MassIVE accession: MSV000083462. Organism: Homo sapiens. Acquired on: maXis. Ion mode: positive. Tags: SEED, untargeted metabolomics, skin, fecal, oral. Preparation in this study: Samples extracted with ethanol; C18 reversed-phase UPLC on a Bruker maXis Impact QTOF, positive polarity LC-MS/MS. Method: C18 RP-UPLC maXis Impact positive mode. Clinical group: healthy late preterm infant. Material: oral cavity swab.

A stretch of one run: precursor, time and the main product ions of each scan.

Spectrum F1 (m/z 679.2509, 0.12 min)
337.1044 <595>  338.1075 <99>  365.1356 <999>  366.1385 <258>  367.1390 <31>

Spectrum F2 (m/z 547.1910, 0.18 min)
233.0787 <136>  337.1044 <999>  338.1070 <188>

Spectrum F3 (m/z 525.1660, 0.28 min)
97.0286 <246>  127.0378 <248>  145.0494 <358>  174.0444 <364>  183.0499 <857>
192.0548 <652>  245.0499 <520>  255.0711 <679>  263.0604 <664>  264.0747 <779>
273.0816 <303>  305.0708 <999>  306.0744 <228>  345.1026 <508>  347.0903 <424>
354.1071 <726>  365.1008 <899>  383.1026 <316>

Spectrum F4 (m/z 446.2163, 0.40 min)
86.0969 <633>  132.1017 <999>  133.1030 <60>  149.0596 <166>  233.0734 <32>
337.1056 <81>

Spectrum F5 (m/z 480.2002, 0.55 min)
120.0807 <980>  121.0835 <108>  131.0495 <80>  149.0598 <115>  166.0855 <999>
167.0880 <114>  337.1050 <202>  338.1111 <33>

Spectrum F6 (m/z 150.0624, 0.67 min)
77.0392 <161>  78.0413 <32>  95.0495 <260>  105.0349 <999>  106.0373 <100>

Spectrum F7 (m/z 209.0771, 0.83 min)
77.0368 <66>  95.0514 <87>  105.0340 <999>  106.0362 <119>  122.0969 <59>
123.0422 <61>  149.0590 <582>  179.0052 <53>  197.0110 <80>

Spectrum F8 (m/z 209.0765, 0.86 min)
77.0392 <77>  95.0485 <198>  105.0331 <999>  106.0357 <73>  122.0952 <109>
149.0587 <431>  162.0904 <40>  163.0306 <40>  167.0696 <45>

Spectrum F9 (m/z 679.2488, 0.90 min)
337.1031 <592>  338.1046 <111>  365.1339 <999>  366.1371 <252>  391.0823 <32>

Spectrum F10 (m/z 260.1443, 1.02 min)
107.0855 <75>  109.0411 <60>  118.0464 <219>  125.0952 <115>  127.0507 <131>
135.0551 <47>  143.1067 <67>  144.0613 <147>  151.0695 <106>  159.0325 <40>
162.0793 <131>  171.0848 <999>  180.0898 <546>  181.0531 <55>  191.0568 <63>
199.0625 <246>  217.0732 <458>  235.0836 <82>

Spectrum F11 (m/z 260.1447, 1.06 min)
118.0454 <228>  125.0926 <132>  127.0064 <64>  127.0503 <170>  141.0229 <62>
143.1067 <148>  144.0620 <153>  151.0708 <62>  162.0764 <112>  171.0847 <999>
180.0900 <449>  181.0503 <81>  191.0575 <67>  197.0098 <64>  199.0627 <290>
217.0711 <528>  218.0747 <62>  235.0864 <93>

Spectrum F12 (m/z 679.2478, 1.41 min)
337.1028 <489>  338.1053 <96>  365.1331 <999>  366.1367 <197>  367.1407 <38>

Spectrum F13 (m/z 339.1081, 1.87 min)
105.0331 <179>  163.0751 <83>  169.0490 <41>  181.0477 <31>  197.0079 <41>
261.0236 <43>  337.1020 <999>  339.1071 <45>

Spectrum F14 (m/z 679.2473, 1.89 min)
337.1013 <537>  338.1044 <108>  365.1321 <999>  366.1351 <250>  367.1375 <31>

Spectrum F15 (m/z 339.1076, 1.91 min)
105.0331 <255>  163.0745 <254>  178.9993 <42>  181.0515 <57>  215.0198 <58>
217.0398 <47>  235.0457 <84>  285.0634 <59>  337.1013 <999>  339.1068 <80>

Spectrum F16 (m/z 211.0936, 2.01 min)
77.0399 <34>  84.9593 <50>  95.0481 <185>  105.0336 <999>  106.0373 <46>
135.0805 <41>  140.0434 <50>  149.0593 <506>

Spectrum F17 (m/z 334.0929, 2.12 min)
105.0325 <273>  149.0582 <999>  150.0618 <88>  215.0211 <36>

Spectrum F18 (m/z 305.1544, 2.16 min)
94.0398 <8>  105.0313 <14>  122.0346 <26>  137.0588 <239>  138.0615 <24>
153.0682 <15>  181.0639 <11>  213.0868 <12>  221.0693 <11>  305.1537 <999>

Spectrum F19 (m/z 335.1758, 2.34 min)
105.0333 <519>  106.0360 <177>  122.0322 <55>  137.0575 <632>  138.0604 <78>
149.0587 <999>  150.0619 <577>  151.0340 <59>  151.0679 <66>  167.0678 <767>
168.0713 <104>  179.0001 <61>  181.0493 <80>  197.0103 <86>  211.0743 <68>
215.0212 <118>  261.0630 <75>  267.0482 <67>

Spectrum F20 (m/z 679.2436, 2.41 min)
337.1012 <547>  338.1046 <102>  365.1324 <999>  366.1365 <205>

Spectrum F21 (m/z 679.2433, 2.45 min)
337.1010 <511>  338.1044 <85>  365.1312 <999>  366.1355 <243>  367.1341 <34>

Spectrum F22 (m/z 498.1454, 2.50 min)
115.0376 <55>  153.0526 <195>  154.0591 <62>  170.0557 <72>  185.0786 <999>
186.0819 <85>  194.0559 <53>  197.0770 <69>  209.0783 <121>  227.0894 <80>
251.1238 <70>  259.0639 <47>  263.0906 <46>  267.1163 <46>  268.0670 <48>
281.0970 <52>  317.0817 <51>  403.0867 <49>

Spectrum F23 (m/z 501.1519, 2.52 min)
153.0527 <52>  158.9925 <15>  170.0558 <22>  177.0058 <11>  185.0787 <159>
186.0827 <19>  201.0044 <12>  219.0129 <22>  237.0237 <18>  259.0599 <24>
268.0667 <19>  301.0587 <11>  313.0548 <11>  315.0838 <11>  317.0811 <28>
403.0853 <26>  471.1120 <13>  501.1521 <999>

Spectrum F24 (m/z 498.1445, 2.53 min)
97.0276 <42>  115.0375 <54>  133.0481 <51>  153.0525 <234>  154.0599 <95>
167.0698 <41>  170.0562 <52>  185.0787 <999>  186.0827 <98>  194.0564 <62>
197.0788 <66>  209.0783 <81>  227.0887 <91>  251.0890 <32>  259.0621 <52>
281.0970 <33>  317.0788 <32>  403.0889 <65>

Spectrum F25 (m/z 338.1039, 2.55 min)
110.0730 <145>  180.0757 <395>  185.0784 <300>  197.0100 <172>  215.0165 <156>
338.1035 <999>

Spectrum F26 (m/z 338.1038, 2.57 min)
105.0308 <390>  110.0685 <262>  180.0724 <371>  197.0090 <218>  215.0218 <161>
338.1035 <999>

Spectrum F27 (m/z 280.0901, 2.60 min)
92.0488 <384>  93.0539 <39>  95.0597 <45>  108.0434 <596>  109.0464 <48>
110.0589 <63>  122.0696 <79>  123.0769 <35>  124.0853 <999>  125.0701 <36>
125.0885 <89>  156.0097 <460>  157.0122 <38>  186.0307 <140>  204.0412 <594>
205.0432 <54>  213.1107 <185>  214.1140 <31>

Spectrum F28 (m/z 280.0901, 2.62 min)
92.0488 <388>  93.0540 <41>  95.0597 <47>  108.0433 <595>  109.0466 <51>
110.0587 <59>  122.0698 <79>  123.0767 <37>  124.0855 <999>  125.0706 <39>
125.0883 <84>  156.0095 <457>  157.0125 <43>  186.0308 <144>  204.0411 <576>
205.0435 <52>  213.1108 <192>

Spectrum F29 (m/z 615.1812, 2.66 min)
301.0685 <121>  337.1000 <999>  338.1034 <206>

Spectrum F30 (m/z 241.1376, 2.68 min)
81.0674 <35>  105.0320 <189>  109.0648 <35>  111.0303 <155>  126.0532 <999>
127.0594 <52>  128.0302 <60>  135.0776 <42>  163.0715 <34>  197.0115 <35>
205.0733 <35>  215.0217 <43>  215.0575 <35>  217.0754 <49>  233.0700 <44>
241.1352 <206>

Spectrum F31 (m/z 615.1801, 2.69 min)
299.1397 <30>  301.0695 <137>  337.1006 <999>  338.1035 <219>

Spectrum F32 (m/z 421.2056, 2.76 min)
86.0957 <235>  105.0332 <40>  127.0839 <41>  133.0313 <46>  149.0587 <73>
150.0566 <387>  162.9789 <39>  173.1263 <999>  174.1309 <139>  175.0876 <44>
180.9872 <63>  181.0455 <36>  185.1271 <35>  201.1209 <313>  211.1410 <47>
221.0937 <176>  223.0865 <38>  233.0756 <56>

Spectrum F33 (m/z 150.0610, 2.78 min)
77.0388 <266>  95.0486 <352>  96.0511 <33>  105.0338 <999>  106.0342 <89>

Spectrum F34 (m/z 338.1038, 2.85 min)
72.0808 <262>  103.0531 <57>  105.0319 <31>  110.0711 <67>  120.0798 <557>
143.1160 <999>  144.1198 <96>  149.0598 <35>  166.0841 <210>  171.1101 <53>
181.0465 <31>  265.1508 <39>  338.1009 <153>

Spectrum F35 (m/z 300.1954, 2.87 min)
81.0700 <157>  84.0797 <164>  85.0641 <129>  95.0857 <119>  99.0436 <379>
102.0899 <195>  105.0338 <121>  115.0380 <254>  123.1150 <570>  143.0918 <556>
145.0470 <622>  159.0630 <526>  162.0747 <109>  202.1057 <999>  216.1201 <710>
227.1381 <128>  245.1452 <426>  250.1521 <118>

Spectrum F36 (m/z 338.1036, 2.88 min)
72.0814 <354>  86.0952 <149>  105.0309 <268>  120.0794 <432>  143.1165 <412>
166.0821 <309>  167.0668 <183>  215.0188 <207>  338.1055 <999>

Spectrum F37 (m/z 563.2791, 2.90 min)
86.0949 <131>  161.0894 <236>  173.1259 <540>  175.0876 <311>  201.1204 <999>
203.0829 <331>  230.1335 <511>  231.1382 <114>  248.1446 <142>  251.1219 <265>
272.1581 <933>  273.1602 <195>  283.1464 <152>  286.1754 <116>  337.0992 <758>
477.2643 <216>  507.2766 <119>  525.2870 <179>

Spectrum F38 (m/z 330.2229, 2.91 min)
105.0329 <233>  116.1052 <205>  123.1154 <59>  149.0579 <999>  150.0603 <65>
330.2259 <38>

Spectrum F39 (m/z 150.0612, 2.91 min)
77.0390 <294>  78.0433 <39>  95.0482 <320>  105.0342 <999>  106.0357 <105>
150.0606 <32>

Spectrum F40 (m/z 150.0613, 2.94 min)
77.0394 <420>  91.0536 <52>  95.0483 <405>  96.0515 <36>  105.0346 <999>
106.0376 <115>

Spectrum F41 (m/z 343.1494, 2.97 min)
105.0323 <810>  106.0363 <90>  153.0514 <33>  163.0737 <999>  164.0758 <57>
181.0473 <72>  231.0490 <55>  249.0612 <57>  251.1228 <32>  283.1474 <31>
341.1518 <51>  341.1892 <132>

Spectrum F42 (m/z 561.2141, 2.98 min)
213.0404 <96>  231.0505 <389>  249.0609 <712>  250.0643 <68>  296.1206 <45>
387.1272 <999>  388.1310 <151>  389.1334 <32>  405.1379 <55>

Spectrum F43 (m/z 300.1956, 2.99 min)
81.0688 <225>  84.0819 <167>  99.0430 <232>  102.0901 <999>  105.0325 <174>
115.0379 <149>  123.1150 <552>  128.1053 <145>  145.0479 <478>  159.0631 <290>
202.1043 <971>  203.1081 <135>  213.0413 <349>  216.1207 <398>  231.0502 <798>
238.1778 <130>  249.0607 <585>  256.1873 <218>

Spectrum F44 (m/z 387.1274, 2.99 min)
105.0333 <45>  140.0656 <43>  193.0376 <31>  195.0290 <99>  211.0907 <32>
213.0400 <365>  231.0507 <999>  232.0539 <64>  249.0611 <905>  250.0668 <61>
387.1274 <48>

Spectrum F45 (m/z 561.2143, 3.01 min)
86.0961 <208>  143.1158 <92>  157.0950 <65>  171.1099 <72>  182.0791 <85>
213.0396 <112>  228.1306 <61>  231.0508 <475>  237.0838 <114>  249.0612 <871>
250.0634 <62>  262.0667 <157>  279.0936 <180>  296.1199 <211>  337.0997 <162>
385.2014 <61>  387.1272 <999>  388.1311 <156>

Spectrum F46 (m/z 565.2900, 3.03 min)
86.0958 <560>  143.1171 <210>  157.0954 <152>  167.0697 <211>  182.0766 <199>
228.1310 <146>  231.0515 <184>  237.0826 <234>  249.0633 <252>  251.1207 <158>
262.0675 <337>  279.0926 <328>  285.1515 <133>  296.1203 <355>  337.0995 <999>
338.1063 <166>  385.2052 <138>  527.1539 <132>

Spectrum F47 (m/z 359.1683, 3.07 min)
105.0318 <110>  163.0731 <109>  181.0498 <49>  199.0612 <254>  215.0560 <67>
217.0713 <728>  218.0741 <58>  233.0653 <117>  235.0815 <999>  236.0856 <89>

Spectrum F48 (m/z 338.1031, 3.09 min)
105.0302 <488>  126.0527 <182>  135.0797 <141>  151.0712 <146>  195.0933 <185>
197.0093 <184>  215.0566 <271>  217.0797 <161>  233.0347 <141>  233.0693 <206>
235.0792 <300>  336.1749 <159>  338.1046 <999>

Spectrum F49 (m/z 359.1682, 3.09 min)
95.0484 <39>  105.0328 <489>  137.0593 <55>  149.0582 <76>  163.0726 <493>
164.0760 <44>  181.0519 <124>  185.0463 <41>  197.0487 <49>  199.0618 <337>
200.0664 <45>  215.0547 <281>  217.0707 <999>  218.0758 <82>  233.0672 <384>
235.0824 <967>  236.0838 <47>  237.0612 <56>

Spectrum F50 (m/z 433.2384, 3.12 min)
70.0647 <124>  72.0820 <42>  120.0797 <78>  141.1000 <859>  142.1039 <98>
143.1164 <230>  166.0816 <103>  169.0948 <999>  170.0969 <106>  171.1101 <60>
227.1221 <247>  228.1225 <35>  233.0737 <41>  249.1089 <49>  265.1510 <97>
268.1619 <99>

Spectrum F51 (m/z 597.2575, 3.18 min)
123.0404 <155>  132.0766 <105>  159.0895 <999>  230.1101 <107>  249.1099 <167>
260.1327 <113>  281.1317 <925>  282.1334 <127>  283.1463 <453>  288.1299 <118>
293.1357 <158>  337.0982 <597>  338.1017 <118>  351.1300 <283>  353.1877 <124>
368.1557 <120>  370.1810 <140>  398.1758 <137>

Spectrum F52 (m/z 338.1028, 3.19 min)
105.0325 <426>  120.0781 <273>  137.0927 <288>  153.0493 <233>  178.9989 <349>
193.1310 <258>  197.0084 <307>  215.0186 <386>  259.0090 <487>  259.0789 <365>
271.1049 <242>  277.1012 <236>  319.1420 <300>  323.1733 <300>  323.1947 <365>
338.1029 <999>

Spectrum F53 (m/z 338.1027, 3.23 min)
86.0957 <170>  105.0331 <417>  105.0679 <170>  136.0589 <243>  215.0200 <268>
223.0818 <262>  229.0715 <200>  304.1893 <288>  336.1395 <241>  338.1050 <999>

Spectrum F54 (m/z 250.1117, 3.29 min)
128.0594 <559>  129.0679 <915>  131.0833 <595>  141.0671 <778>  142.0741 <428>
144.0546 <809>  145.0609 <317>  157.0629 <692>  158.0682 <362>  159.0781 <999>
170.0695 <468>  171.0776 <465>  173.0560 <268>  175.0720 <281>  187.0718 <571>
189.0531 <290>  203.0667 <554>  204.0743 <661>

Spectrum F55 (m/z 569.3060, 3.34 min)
86.0946 <25>  167.0695 <28>  181.0504 <29>  219.0965 <22>  249.1102 <78>
267.1533 <198>  268.1544 <37>  285.1118 <23>  287.1096 <50>  301.1278 <76>
307.1487 <26>  323.1416 <83>  325.1534 <25>  329.1218 <71>  337.1004 <43>
365.1333 <19>  405.1531 <24>  569.3069 <999>

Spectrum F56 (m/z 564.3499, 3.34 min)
89.0572 <95>  103.0392 <95>  133.0842 <260>  149.0604 <93>  172.1311 <87>
177.1078 <109>  249.1043 <135>  267.1519 <999>  283.1161 <108>  287.1117 <189>
301.1267 <375>  317.0684 <119>  319.0958 <353>  321.1237 <331>  323.1423 <269>
337.1005 <564>  338.1027 <78>  365.1295 <135>

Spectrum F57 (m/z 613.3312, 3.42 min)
245.0625 <22>  263.0745 <41>  267.1523 <191>  268.1551 <86>  285.1260 <58>
301.0919 <86>  319.1001 <184>  320.1058 <21>  349.1563 <42>  351.1353 <35>
351.1733 <98>  352.1741 <20>  353.1534 <22>  353.1889 <61>  367.1675 <46>
367.2047 <44>  369.2157 <38>  613.3317 <999>

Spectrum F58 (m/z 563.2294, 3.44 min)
227.0552 <43>  245.0658 <138>  247.0895 <38>  263.0760 <218>  301.0910 <406>
302.0942 <50>  319.1015 <999>  320.1049 <133>  563.2270 <66>

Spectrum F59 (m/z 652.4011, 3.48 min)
89.0587 <115>  133.0837 <254>  177.1087 <101>  307.1468 <56>  337.0995 <999>
338.1023 <173>  635.3758 <64>  652.4021 <35>

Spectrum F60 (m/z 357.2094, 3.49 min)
81.0692 <129>  84.0803 <146>  99.0427 <202>  102.0890 <140>  105.0322 <242>
115.0377 <190>  123.1148 <309>  143.0924 <583>  145.0472 <229>  156.0987 <90>
159.0630 <622>  163.0726 <225>  202.1038 <837>  216.1191 <999>  217.1225 <145>
245.1485 <79>  250.1491 <107>  324.2125 <95>

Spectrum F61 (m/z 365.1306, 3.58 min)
105.0330 <201>  109.0987 <121>  123.0407 <146>  133.0983 <114>  137.0567 <214>
149.0574 <137>  167.0624 <101>  197.0120 <128>  205.1167 <104>  243.0915 <101>
245.0661 <180>  251.1214 <117>  263.0762 <141>  349.1559 <99>  349.1896 <107>
363.1436 <98>  363.1711 <211>  365.1293 <999>

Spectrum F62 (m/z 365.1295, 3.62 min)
105.0318 <49>  119.0836 <46>  167.0641 <64>  181.0549 <46>  219.0970 <51>
231.0528 <60>  233.0873 <97>  251.1224 <71>  257.1057 <52>  267.0904 <66>
291.0818 <66>  301.0901 <128>  345.1754 <255>  346.1760 <85>  349.1594 <60>
349.1936 <103>  363.1870 <999>  365.1299 <538>

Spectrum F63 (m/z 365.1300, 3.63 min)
105.0315 <65>  107.0478 <86>  131.0805 <46>  135.0796 <66>  137.0561 <47>
167.0668 <74>  207.0603 <47>  233.0882 <189>  239.0917 <48>  247.1042 <62>
283.0804 <51>  301.0878 <97>  345.1760 <415>  346.1781 <133>  347.1761 <75>
349.1902 <59>  363.1849 <999>  365.1313 <475>

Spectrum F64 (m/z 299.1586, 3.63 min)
105.0316 <193>  107.0476 <999>  133.0622 <187>  183.0774 <183>  199.0699 <218>
207.1369 <127>  209.0912 <148>  209.1120 <176>  211.0718 <514>  219.0735 <176>
223.0748 <244>  223.1102 <127>  231.0850 <204>  233.0931 <181>  237.0866 <528>
238.0928 <174>  261.1211 <151>  279.1317 <145>

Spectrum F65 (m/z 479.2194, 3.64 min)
107.0469 <999>  108.0510 <175>  133.0633 <221>  145.0619 <62>  147.0777 <214>
149.0543 <80>  161.0923 <50>  187.1072 <382>  188.1098 <60>  199.0710 <70>
233.0767 <58>  233.1072 <66>  235.0919 <61>  267.1170 <128>  267.1511 <98>
279.1284 <60>  281.1496 <223>  479.2185 <54>

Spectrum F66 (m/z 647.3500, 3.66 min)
86.0955 <552>  173.1254 <558>  175.0678 <144>  183.1097 <123>  201.1201 <618>
203.0625 <443>  245.1819 <183>  288.1504 <129>  298.1340 <128>  316.1453 <526>
332.2121 <122>  337.0989 <560>  385.1655 <999>  386.1682 <229>  403.1754 <655>
404.1784 <143>  498.2488 <273>  516.2567 <150>

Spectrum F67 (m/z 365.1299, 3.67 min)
99.0442 <99>  105.0316 <168>  107.0478 <250>  133.0619 <96>  139.0738 <101>
145.0971 <97>  161.0580 <111>  165.0892 <100>  167.0684 <103>  197.0072 <97>
257.0986 <124>  265.0730 <111>  267.0512 <137>  274.1537 <112>  289.0667 <135>
349.1936 <338>  363.1866 <207>  365.1350 <999>

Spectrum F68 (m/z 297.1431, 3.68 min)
105.0314 <155>  105.0680 <260>  107.0472 <470>  107.0846 <65>  123.0749 <64>
133.0621 <999>  135.0783 <137>  149.0566 <89>  153.0883 <92>  160.9879 <114>
178.9983 <343>  197.0070 <581>  198.0131 <65>  211.0738 <61>  215.0186 <715>
216.0218 <93>  237.0856 <76>  285.0569 <101>

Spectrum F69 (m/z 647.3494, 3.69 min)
86.0953 <299>  149.0573 <140>  173.1255 <307>  175.0672 <88>  201.1191 <343>
203.0616 <286>  230.0669 <415>  285.0584 <89>  316.1440 <206>  332.2129 <94>
335.1759 <219>  337.0983 <999>  338.1008 <112>  385.1662 <480>  386.1735 <82>
403.1751 <312>  437.1405 <292>  498.2457 <118>

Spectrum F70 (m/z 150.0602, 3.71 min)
77.0382 <244>  95.0478 <299>  105.0333 <999>  106.0367 <81>

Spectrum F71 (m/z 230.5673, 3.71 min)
77.0384 <77>  95.0478 <122>  105.0323 <999>  106.0355 <115>  149.0572 <523>
150.0603 <73>  160.9885 <154>  163.0249 <74>  178.9984 <351>  180.0015 <32>
181.0346 <41>  197.0087 <594>  198.0114 <48>  215.0184 <800>  216.0214 <83>

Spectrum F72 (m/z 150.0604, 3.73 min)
77.0383 <236>  95.0478 <300>  105.0335 <999>  106.0365 <76>

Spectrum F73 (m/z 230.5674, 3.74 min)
77.0385 <87>  95.0484 <117>  100.9897 <33>  105.0323 <999>  106.0354 <105>
117.0000 <35>  149.0568 <429>  150.0605 <52>  160.9875 <131>  163.0247 <49>
178.9980 <331>  181.0345 <38>  197.0080 <531>  198.0120 <46>  215.0188 <809>
216.0222 <55>

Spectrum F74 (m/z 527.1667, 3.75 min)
153.0521 <87>  154.0579 <31>  155.0668 <38>  181.0461 <999>  182.0491 <102>
185.0777 <217>  199.0561 <56>  325.0851 <61>
